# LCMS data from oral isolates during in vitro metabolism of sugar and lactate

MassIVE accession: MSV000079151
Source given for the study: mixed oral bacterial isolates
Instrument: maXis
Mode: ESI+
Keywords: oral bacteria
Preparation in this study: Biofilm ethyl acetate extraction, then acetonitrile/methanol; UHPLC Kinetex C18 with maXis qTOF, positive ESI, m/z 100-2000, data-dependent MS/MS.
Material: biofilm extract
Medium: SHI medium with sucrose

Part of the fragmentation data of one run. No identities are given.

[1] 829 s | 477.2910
strong (>30%): 253.0426 309.1020 365.1668 366.1737 421.2311
medium (5-30%): 120.9913 121.0121 147.1174 147.1415 153.0017 154.9984 177.0119 196.0460 239.1045 247.1476 271.0519 287.0046 314.2344 365.0438 367.1624 379.2510 382.9608 391.3076 416.4846 421.2976 475.3023 475.4010 477.2886

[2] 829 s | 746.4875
strong (>30%): 495.2652 496.2663 551.3259 663.4498 664.4529
medium (5-30%): 184.0742 255.0029 439.1992 440.2094 495.3147 497.2737 552.3290 607.3922 608.3872 665.4539
weak (<5%): 150.0469 165.0967 224.9873 225.0846 227.0992 338.8578 363.1946 419.2641 605.5537 609.3945 666.4615 685.4329 746.4892

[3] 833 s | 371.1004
strong (>30%): 285.0076 355.0697 356.0691 368.4248 369.4274
medium (5-30%): 141.9958 149.0446 151.0193 160.9822 167.0573 205.0423 225.0410 235.0155 266.9976 268.0013 281.0472 282.0486 284.0277 286.0081 287.0076 299.0602 301.0522 355.1265 356.9384 357.0644 358.0624 369.3805 371.0969

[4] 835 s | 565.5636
strong (>30%): 282.2784 310.3114 565.5670
medium (5-30%): 113.1357 117.9609 136.1194 147.0571 177.1131 185.1547 235.0429 240.2277 245.2159 252.2929 264.2699 276.1724 281.3199 283.2820 309.3309 311.3070 312.3292 327.3315 495.6059 525.4669 532.5088 547.6365 550.5198 551.5311 562.5200

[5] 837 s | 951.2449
strong (>30%): 299.0588 355.0704 356.0683 357.0641 359.0257 371.1013 445.1206
medium (5-30%): 223.0618 225.0416 239.0949 266.9969 285.0089 286.0029 300.0620 341.0182 358.0719 361.0229 372.0999 373.0977 374.1001 429.0866 430.0857 446.1158 447.1207 505.0997 521.1145 523.1166 934.2324

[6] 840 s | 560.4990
strong (>30%): 560.4986
medium (5-30%): 133.9804 149.1279 151.1544 213.1596 368.8518 372.3571 383.3073 503.9296 513.5378 535.3926 557.4916 558.5184 558.5905
weak (<5%): 114.0907 115.9644 149.0527 158.9835 165.1274 224.1552 253.7539 282.2744 299.0552 309.0305 315.2008 482.7683 490.6666 507.1879

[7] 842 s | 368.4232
strong (>30%): 368.4236
medium (5-30%): 285.0105 355.0700
weak (<5%): 133.0180 144.9746 149.0453 164.9818 170.9378 184.1067 188.9473 189.0129 192.2432 203.0292 209.0813 225.0489 231.1009 248.9823 250.9622 265.0322 266.9953 268.9787 277.8499 283.0343 289.0272 299.0583 326.0925 328.9525 347.3004

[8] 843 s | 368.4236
strong (>30%): 368.4227
medium (5-30%): 151.0248 269.9707 285.0093 299.0587 355.0669
weak (<5%): 97.1035 113.0934 130.1177 137.1325 140.1518 167.0512 185.0168 187.1454 217.1688 240.0892 265.0146 268.9829 269.2330 284.0327 286.0070 315.8292 315.9882 324.3159 331.3291 338.2323 356.0687 366.3733

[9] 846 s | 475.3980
strong (>30%): 121.0140 153.0017 475.3985
medium (5-30%): 118.9995 122.0130 122.9893 137.0105 145.1015 151.9375 171.0150 223.1118 261.0313 277.1810 299.0607 299.2958 301.0559 302.0572 355.0761 356.0721 366.1613 384.7992 392.1335 419.2356 444.8964 457.3896 464.1013 473.3541 473.3956

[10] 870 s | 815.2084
strong (>30%): 184.0721 221.0821 281.0550 355.0692 356.0703
medium (5-30%): 149.0442 167.0596 168.0602 185.0744 225.0405 239.0891 266.9961 269.9742 282.0474 285.0074 296.9757 299.0561 301.0643 373.0020 400.9879 415.0460 419.2644 429.0891 430.0875 503.1060 619.6180 813.1159 813.6762
